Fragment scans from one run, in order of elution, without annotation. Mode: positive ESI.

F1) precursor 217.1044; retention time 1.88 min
strong (>30%): 105.032 111.040 112.990 113.064 139.068 144.076 149.961 150.007 155.015 155.124 162.990 163.064 172.153 199.128 201.131 202.110 204.056 210.954

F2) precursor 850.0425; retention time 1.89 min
strong (>30%): 808.012 809.035
medium (5-30%): 114.105 184.968 245.939 247.927 270.992 295.093 297.924 329.075 368.131 369.024 388.976 459.419 510.569 562.913 591.123 716.699

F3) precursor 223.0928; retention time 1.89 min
strong (>30%): 96.086 159.962 163.000 163.077 178.117 195.070 202.124 203.046 212.050 223.093
medium (5-30%): 101.946 108.143 109.096 113.960 119.082 163.046 177.976 200.989

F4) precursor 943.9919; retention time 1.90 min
strong (>30%): 139.075 322.919 399.383 407.862 424.451 426.239 429.125 438.469 464.190 497.856 645.507 834.977 941.487 943.982
medium (5-30%): 408.075 541.112 719.084 791.170

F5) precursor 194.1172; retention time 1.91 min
strong (>30%): 95.104 132.003 133.046 135.045 136.074 141.006 151.048 159.093 161.057 163.056 167.102 169.971 174.997 177.009 184.041 188.101

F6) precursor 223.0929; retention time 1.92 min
strong (>30%): 97.025 111.080 113.056 113.090 119.049 135.007 136.039 151.070 157.076 165.088 178.119 183.985 188.122 191.026 193.104 207.171 223.094
medium (5-30%): 133.090

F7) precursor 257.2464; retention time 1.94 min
strong (>30%): 117.090 134.991 144.144 168.036 191.029 195.125 197.074 210.123 215.015 216.063 223.067 231.059 235.047 239.149 241.027 241.141 254.119
medium (5-30%): 198.030

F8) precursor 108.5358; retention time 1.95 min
strong (>30%): 87.003 98.513
medium (5-30%): 89.507

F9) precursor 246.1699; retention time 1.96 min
strong (>30%): 132.026 143.032 152.047 156.949 163.112 187.110 200.122 202.149 205.014 209.113 227.990 229.193 230.136 246.174
medium (5-30%): 159.013 187.004 212.044 213.116

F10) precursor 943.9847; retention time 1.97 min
strong (>30%): 461.091 573.671 943.990
medium (5-30%): 300.138 329.068 338.935 363.099 439.499 446.902 527.092 577.811 626.026 680.460 714.945 728.692 813.668 922.000 941.514

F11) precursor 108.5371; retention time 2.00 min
strong (>30%): 87.005 98.936 106.033

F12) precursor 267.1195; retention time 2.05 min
strong (>30%): 105.071 107.069 125.098 134.027 161.062 181.121 198.884 209.985 215.047 229.027 233.030 233.109 237.136 247.983 249.118 255.064 258.041 267.120

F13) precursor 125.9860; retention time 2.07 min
strong (>30%): 84.957 88.030 109.078

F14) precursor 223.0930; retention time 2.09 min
strong (>30%): 223.096
medium (5-30%): 96.934 119.056 124.084 139.958 141.957 152.940 159.966 162.131 172.043 172.069 188.027 201.127 202.047 203.083 210.057 219.001

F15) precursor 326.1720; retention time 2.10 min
strong (>30%): 113.064 133.088 193.933 218.016 236.176 238.995 242.979 246.924 247.245 253.150 259.045 286.322 287.052 289.090 326.169
medium (5-30%): 84.957 110.089 281.162

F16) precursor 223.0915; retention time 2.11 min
strong (>30%): 223.092
medium (5-30%): 97.067 100.989 110.054 115.983 140.954 141.955 151.080 160.989 161.125 178.998 182.086 183.104 200.962 205.071 219.981
weak (<5%): 153.982 214.217

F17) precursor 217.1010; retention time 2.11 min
strong (>30%): 93.070 99.043 107.087 109.096 117.052 125.055 131.036 141.086 144.079 182.102 183.103 192.999 195.064
medium (5-30%): 162.007 171.981 173.085 199.094 199.123

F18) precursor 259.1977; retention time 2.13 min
strong (>30%): 142.125 156.137 237.117 259.197
medium (5-30%): 95.046 110.064 140.919 146.050 155.971 156.170 185.122 216.051 217.037 217.093 229.150 235.043 241.150 252.142

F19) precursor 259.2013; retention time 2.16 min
strong (>30%): 156.137 259.202
medium (5-30%): 99.084 101.059 113.062 127.066 151.104 157.143 181.052 198.114 200.198 206.937 222.127 222.984 225.067 229.048 235.056 253.929

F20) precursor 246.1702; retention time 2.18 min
strong (>30%): 86.094 99.047 103.088 132.031 149.093 163.013 171.122 183.067 187.094 200.136 210.115 211.066 211.095 211.131 212.139 222.937 229.135 242.041

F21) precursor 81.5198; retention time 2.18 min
strong (>30%): 77.399 79.018 79.523

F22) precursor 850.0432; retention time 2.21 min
strong (>30%): 360.014 391.934 573.704 575.042 615.910 671.621 675.972 808.001 850.040
medium (5-30%): 227.927 230.993 249.002 299.928 397.103 449.945 508.052 569.109 571.178

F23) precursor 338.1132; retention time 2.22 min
strong (>30%): 151.097 154.048 165.091 171.062 179.033 206.054 209.050 215.045 215.071 225.115 232.145 271.179 277.113 280.090 285.099 301.918 304.927 336.148

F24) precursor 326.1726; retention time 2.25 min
strong (>30%): 144.068 167.071 198.086 199.979 266.164 277.064 282.022 307.142 308.052 326.170
medium (5-30%): 156.024 223.139 236.142 263.066 271.267 277.882 305.052 308.205

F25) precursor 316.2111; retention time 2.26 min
strong (>30%): 87.064 99.053 145.064 149.060 149.085 153.073 165.124 173.038 216.119 227.993 236.757 296.122 316.207
medium (5-30%): 176.085 204.030 213.109 235.056 252.136

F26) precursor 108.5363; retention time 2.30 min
strong (>30%): 86.999 95.913 98.950 98.968 99.889
medium (5-30%): 99.983

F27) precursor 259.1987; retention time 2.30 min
strong (>30%): 83.088 156.136 243.115
medium (5-30%): 85.058 110.975 115.090 123.083 138.127 143.105 156.162 169.099 177.083 187.167 189.160 212.026 237.053 237.154 243.223

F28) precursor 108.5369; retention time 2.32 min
strong (>30%): 86.023 87.003 97.027 97.987 98.010
medium (5-30%): 102.113

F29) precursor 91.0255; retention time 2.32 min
strong (>30%): 88.021

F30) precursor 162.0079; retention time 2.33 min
strong (>30%): 114.968 115.075 130.902 131.025 137.043 139.977 140.040 143.063 143.994 145.033 148.041 149.980 162.008
medium (5-30%): 84.955 120.080 125.069

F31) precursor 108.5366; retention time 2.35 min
strong (>30%): 98.511
medium (5-30%): 100.170

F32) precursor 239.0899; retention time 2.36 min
strong (>30%): 105.031 115.011 133.083 155.037 198.948 221.136 239.088
medium (5-30%): 163.072 165.131 179.033 181.049 187.137 199.021 214.942 217.078
weak (<5%): 140.087

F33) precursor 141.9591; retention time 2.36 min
strong (>30%): 84.959 94.064 95.079 97.063 97.098 107.092 111.038 113.060 125.060 125.989 126.972 136.952 139.126 139.991
medium (5-30%): 117.972

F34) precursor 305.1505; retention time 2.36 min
strong (>30%): 94.043 107.081 137.064 144.127 149.017 170.054 198.116 212.006 217.034 220.017 225.118 238.933 247.117 249.143 263.928 273.110 277.097 287.089

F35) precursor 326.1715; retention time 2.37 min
strong (>30%): 155.109 164.073 209.158 235.110 254.081 265.149 280.167 282.171 283.262 285.286 287.005 289.117 292.170 293.245 301.010 302.042 307.149 326.167

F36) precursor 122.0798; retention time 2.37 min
strong (>30%): 88.022 91.024 100.038 104.009 111.037 122.077
medium (5-30%): 87.886

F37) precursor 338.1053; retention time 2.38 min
strong (>30%): 122.081 131.045 151.093 159.098 185.076 204.064 219.145 229.129 239.087 248.099 261.071 291.152 295.096 297.050 299.109 329.190 336.326 338.104

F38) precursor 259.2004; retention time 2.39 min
strong (>30%): 105.110 146.043 156.139
medium (5-30%): 75.963 99.082 121.071 121.101 125.058 127.069 160.105 165.142 180.133 183.115 190.091 229.951 230.120 237.960 241.104

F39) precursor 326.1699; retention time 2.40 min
strong (>30%): 95.089 109.107 124.090 131.086 153.130 167.002 249.018 267.109 267.200 280.162 283.176 284.009 297.187 316.111 326.168
medium (5-30%): 253.283 266.258 267.261

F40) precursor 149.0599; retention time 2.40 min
strong (>30%): 129.980 132.002 136.545 149.060

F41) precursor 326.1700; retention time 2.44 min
strong (>30%): 116.991 201.105 236.961 280.168 281.161 326.173
medium (5-30%): 95.083 97.025 139.049 171.124 174.101 181.061 181.084 227.028 267.109 267.161 279.235 299.081

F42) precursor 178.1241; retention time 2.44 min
strong (>30%): 88.011 93.066 112.008 116.000 125.100 128.953 132.005 133.058 133.104 143.963 143.996 150.009 158.962 160.075 166.055 172.952

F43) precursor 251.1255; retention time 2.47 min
strong (>30%): 171.077 175.113 181.095 187.095 233.067 234.980 238.077 243.040 244.269
medium (5-30%): 224.096

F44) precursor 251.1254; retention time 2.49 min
strong (>30%): 187.047 251.125
medium (5-30%): 93.068 121.066 127.114 169.081 171.096 173.072 179.065 191.068 193.085 195.028 204.087 214.911 217.108 223.038 235.144 242.140

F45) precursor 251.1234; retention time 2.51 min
strong (>30%): 251.122
medium (5-30%): 107.046 133.882 179.051 193.086 197.119 207.057 209.095 210.010 228.071 228.964 229.081 232.054 233.075 233.109
weak (<5%): 81.069

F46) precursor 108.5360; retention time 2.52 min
strong (>30%): 87.002 89.509 97.971 98.512
medium (5-30%): 97.514 97.873

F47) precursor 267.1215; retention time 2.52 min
strong (>30%): 145.062 158.079 160.064 161.092 167.097 187.050 196.079 206.119 207.131 210.120 214.040 217.078 225.115 229.078 231.137 249.128 251.105 261.064

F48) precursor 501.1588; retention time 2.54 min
strong (>30%): 501.156
medium (5-30%): 89.055 101.045 184.066 195.028 202.033 203.057 243.133 247.061 257.036 283.160 285.105 298.240 353.305 396.184 437.221 442.282 443.231

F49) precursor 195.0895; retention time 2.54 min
strong (>30%): 114.134 136.072 155.052 195.086
medium (5-30%): 132.055 135.048 138.063 151.036 151.053 151.112 154.985 170.960 174.051 176.019 176.045 185.062

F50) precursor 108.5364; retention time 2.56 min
strong (>30%): 87.003 98.005 106.027

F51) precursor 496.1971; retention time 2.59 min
strong (>30%): 185.079 251.127
medium (5-30%): 87.040 209.082 211.058 260.092 277.974 293.058 301.048 311.137 347.129 354.046 385.135 397.142 398.133 412.165 463.167 493.263

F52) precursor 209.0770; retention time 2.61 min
strong (>30%): 209.074
medium (5-30%): 82.087 100.991 110.110 121.099 136.069 149.060 150.058 153.095 162.085 162.952 179.070 184.117 185.983 191.136 192.100 194.063 198.144

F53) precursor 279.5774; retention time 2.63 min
strong (>30%): 89.060 91.052 99.082 158.990 180.032 183.075 185.083 188.103 211.055 219.023 226.055 232.055 239.121 243.093 259.064 261.132 262.135 268.070

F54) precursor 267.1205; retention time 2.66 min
strong (>30%): 125.095 163.071 171.077 180.109 185.983 192.132 209.081 209.110 225.103 245.056 249.116 249.147 250.120 250.151 251.032 251.247 256.056 267.119

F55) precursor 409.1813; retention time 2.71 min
strong (>30%): 409.181
medium (5-30%): 95.050 123.109 131.070 163.109 167.063 182.000 247.080 250.079 261.094 263.128 266.119 267.063 311.112 388.192 391.139 393.049 407.171

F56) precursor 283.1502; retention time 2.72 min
strong (>30%): 283.151
medium (5-30%): 97.033 141.058 155.183 159.118 169.097 179.097 185.016 207.210 209.120 211.110 224.123 232.293 236.093 251.089 264.154 265.142 267.092

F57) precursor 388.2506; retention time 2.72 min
strong (>30%): 95.083 123.080 136.118 156.138 162.126 165.129 171.114 189.124 207.133 207.155 208.139 259.067 371.220 372.227
medium (5-30%): 170.054 231.074 324.095 386.215

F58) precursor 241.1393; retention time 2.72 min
strong (>30%): 85.100 98.982 127.078 129.026 129.050 133.081 147.082 149.092 155.116 181.087 195.139 196.146 199.055 201.034 207.102 207.141 218.034 223.171

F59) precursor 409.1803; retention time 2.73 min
strong (>30%): 141.096 153.061 159.103 255.045 281.065 347.156 407.119 409.177
medium (5-30%): 107.087 120.067 136.072 209.079 230.141 257.075 260.156 277.093 309.176 328.120

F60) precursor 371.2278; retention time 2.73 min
strong (>30%): 89.059 123.074 133.084 149.056 172.119 177.057 177.113 181.047 192.102 243.949 244.139 283.051 290.820 319.129 325.141 327.193 350.080 371.223

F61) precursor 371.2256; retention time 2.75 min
strong (>30%): 89.061 133.086 177.109 278.110 327.192 369.150 371.223
medium (5-30%): 178.101 181.087 202.107 221.142 284.180 290.122 303.128 341.185 351.097 369.199 369.283

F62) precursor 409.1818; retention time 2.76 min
strong (>30%): 105.069 155.104 207.105 211.167 228.053 239.081 251.083 255.017 274.953 280.163 282.099 295.103 320.103 390.181 391.112 407.173 407.220 409.185

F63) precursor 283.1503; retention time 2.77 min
strong (>30%): 283.148
medium (5-30%): 84.044 102.999 115.084 122.103 125.059 131.066 171.067 185.090 195.031 204.076 211.096 230.111 243.143 251.076 261.200 265.135 267.160

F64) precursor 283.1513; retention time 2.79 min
strong (>30%): 265.141 283.149
medium (5-30%): 115.083 117.103 119.045 123.120 144.077 153.127 171.085 174.199 197.060 203.100 223.094 237.136 243.152 251.084 268.068 278.183

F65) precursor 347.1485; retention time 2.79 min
strong (>30%): 175.079 176.074 180.083 181.084 193.123 205.095 212.079 229.126 240.032 247.127 263.170 271.110 283.125 294.125 311.117 316.108 322.159 329.134

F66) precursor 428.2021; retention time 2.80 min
strong (>30%): 184.071 265.143 428.204
medium (5-30%): 104.104 123.085 162.015 171.106 189.998 205.088 209.038 213.148 222.048 233.116 251.128 283.085 287.110 349.126 385.148

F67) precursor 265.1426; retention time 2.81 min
strong (>30%): 83.084 175.079 193.078 196.057 231.123 242.174 249.106 253.087 259.007 265.145
medium (5-30%): 111.076 125.069 135.079 157.083 173.096 199.033 233.076 241.083

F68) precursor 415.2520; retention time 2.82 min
strong (>30%): 89.057 99.057 101.127 133.085 133.103 177.108 181.058 183.998 202.109 216.120 219.016 271.087 286.157 303.121 315.063 316.129 353.197 371.241

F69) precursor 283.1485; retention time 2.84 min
strong (>30%): 183.115 215.053 283.153
medium (5-30%): 144.113 146.055 181.156 191.142 193.087 204.121 207.143 211.144 236.977 237.114 247.115 254.091 264.122 275.128 281.153

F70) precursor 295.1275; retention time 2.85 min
strong (>30%): 150.138 153.086 177.846 181.084 186.075 193.062 199.103 201.127 203.077 231.023 251.099 259.115 260.019 264.067 267.135 271.136 277.108 283.075

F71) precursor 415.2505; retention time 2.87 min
strong (>30%): 123.115 202.101 216.122 239.088 240.086 327.166
medium (5-30%): 133.086 175.100 177.106 181.041 200.240 204.064 211.063 236.081 245.099 256.088 289.093 353.163

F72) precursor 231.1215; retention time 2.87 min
strong (>30%): 84.076 87.085 93.064 107.044 127.113 132.044 145.021 165.062 167.135 168.144 175.094 184.173 188.147 195.087 200.094 213.038 213.148 225.106

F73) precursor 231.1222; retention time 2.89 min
strong (>30%): 95.087 111.076 112.084 121.101 126.118 129.090 140.118 147.111 158.116 195.032 195.109 195.137 203.086 204.155 213.111 214.107 217.114 223.100

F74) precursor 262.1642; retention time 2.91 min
strong (>30%): 85.098 107.085 133.097 148.121 170.098 173.088 184.071 191.083 200.907 208.108 209.110 215.068 216.104 221.100 227.052 227.168 231.038 231.080

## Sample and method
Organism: Homo sapiens
Mass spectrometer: maXis
Method: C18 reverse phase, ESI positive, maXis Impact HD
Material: skin swab, ring finger
Extract: ethanol-water (1:1)
Clinical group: healthy
Title: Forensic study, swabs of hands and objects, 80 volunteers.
